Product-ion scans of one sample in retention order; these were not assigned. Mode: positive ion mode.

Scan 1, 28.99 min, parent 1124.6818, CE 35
863.383: 18
864.448: 15
899.592: 20
994.566: 68
995.691: 72
1037.737: 25
1038.750: 38
1062.725: 14
1065.670: 755
1066.651: 999
1095.596: 24
1096.684: 35
1105.646: 172
1106.595: 246

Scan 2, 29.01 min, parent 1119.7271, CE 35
330.342: 155
565.176: 192
627.545: 94
873.355: 278
888.165: 240
948.838: 607
957.466: 295
989.414: 333
1055.150: 84
1063.838: 999
1087.041: 107
1090.865: 402
1101.645: 385
1102.784: 593

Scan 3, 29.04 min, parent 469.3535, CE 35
195.059: 174
224.060: 153
329.217: 139
340.241: 204
349.418: 493
351.067: 166
374.831: 264
386.106: 179
398.214: 246
419.488: 216
422.951: 153
428.075: 241
440.727: 145
451.316: 999

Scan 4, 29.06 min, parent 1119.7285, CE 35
608.565: 496
632.152: 999
672.392: 402
680.347: 604
761.809: 431
853.620: 325
991.974: 805

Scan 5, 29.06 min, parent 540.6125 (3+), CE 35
254.129: 114
418.273: 436
424.915: 219
472.127: 266
494.292: 194
503.617: 198
504.967: 116
510.393: 194
511.583: 118
522.416: 447
523.299: 140
532.404: 241
711.892: 176
736.601: 999

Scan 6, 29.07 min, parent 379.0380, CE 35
310.035: 403
310.967: 999

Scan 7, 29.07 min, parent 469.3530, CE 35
259.188: 408
282.249: 148
293.979: 123
295.074: 134
323.751: 115
331.181: 271
332.170: 326
339.924: 153
343.109: 187
420.349: 155
423.211: 317
430.121: 149
442.138: 81
451.100: 999

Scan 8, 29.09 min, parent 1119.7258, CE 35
653.325: 252
680.073: 318
738.084: 258
795.430: 147
826.142: 114
850.600: 381
1003.710: 999
1006.473: 273
1062.228: 213
1083.240: 135
1101.153: 933

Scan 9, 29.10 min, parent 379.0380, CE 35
309.923: 299
310.927: 999

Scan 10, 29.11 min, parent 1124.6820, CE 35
863.516: 18
864.562: 19
949.595: 20
994.535: 65
995.539: 78
1037.660: 36
1038.672: 50
1065.652: 989
1066.665: 999
1067.509: 18
1095.477: 31
1096.592: 42
1105.654: 236
1106.646: 290

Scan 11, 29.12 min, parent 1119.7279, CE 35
488.525: 275
795.205: 817
841.247: 759
869.628: 748
888.638: 999
963.505: 304
990.634: 748
991.739: 192
1005.811: 391
1075.154: 805
1077.328: 906
1089.624: 343

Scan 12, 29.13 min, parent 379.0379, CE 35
310.121: 392
311.119: 999

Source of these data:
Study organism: Brassica oleracea var. capitata
MS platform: LTQ-FT (Thermo Fisher Scientific)
This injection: tissue: leaf; organism: Brassica oleracea var. capitata; cultivar: Kanroku
Data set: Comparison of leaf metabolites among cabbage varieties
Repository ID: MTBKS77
